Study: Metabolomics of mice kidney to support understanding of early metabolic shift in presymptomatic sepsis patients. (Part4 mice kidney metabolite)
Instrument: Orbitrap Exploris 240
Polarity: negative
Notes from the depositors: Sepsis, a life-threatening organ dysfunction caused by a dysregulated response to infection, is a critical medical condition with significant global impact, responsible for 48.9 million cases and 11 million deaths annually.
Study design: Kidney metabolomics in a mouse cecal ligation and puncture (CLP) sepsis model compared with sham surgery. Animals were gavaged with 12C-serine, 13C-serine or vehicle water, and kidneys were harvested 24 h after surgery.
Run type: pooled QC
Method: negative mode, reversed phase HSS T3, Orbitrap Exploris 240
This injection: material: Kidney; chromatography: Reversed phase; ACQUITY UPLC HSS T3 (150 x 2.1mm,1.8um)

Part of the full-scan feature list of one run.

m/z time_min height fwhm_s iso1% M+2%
311.943 6.30 4.1e5 3 - -
401.204 6.30 2.8e5 3 - -
372.214 6.30 1.7e5 3 - -
301.914 6.30 1.6e5 3 - -
344.219 6.30 1.3e5 3 - -
358.198 6.30 1.2e5 3 - -
314.172 6.30 1.1e5 3 - -
723.414 6.30 9.9e4 3 - -
387.138 6.30 8.7e4 2 - -
378.167 6.30 8.4e4 2 - -
414.185 6.30 8.3e4 4 - -
346.162 6.30 8.3e4 4 - -
444.160 6.30 7.7e4 3 - -
473.186 6.30 7.3e4 3 - -
303.911 6.30 7.1e4 5 - -
542.245 6.30 7.1e4 4 - -
778.927 6.31 3.2e5 3 72 -
300.193 6.31 2.2e5 4 14 -
657.357 6.31 1.1e5 3 - -
795.920 6.31 1.0e5 3 82 -
369.178 6.31 6.5e4 4 - -
686.850 6.31 6.2e4 3 - -
297.143 6.32 3.5e5 3 - -
319.052 6.32 3.4e5 3 - -
354.020 6.32 3.3e5 3 - -
550.204 6.32 3.0e5 2 - -
220.065 6.32 3.0e5 3 - -
388.245 6.32 2.8e5 3 - -
407.193 6.32 2.1e5 3 - -
530.356 6.32 2.1e5 3 - -
328.073 6.32 2.1e5 3 - -
692.293 6.32 2.0e5 3 41 -
355.028 6.32 2.0e5 3 - -
356.017 6.32 1.9e5 3 - -
331.081 6.32 1.9e5 3 - -
487.162 6.32 1.7e5 3 - -
230.153 6.32 1.7e5 3 - -
513.237 6.32 1.7e5 2 - -
370.084 6.32 1.6e5 3 - -
512.230 6.32 1.5e5 3 - -
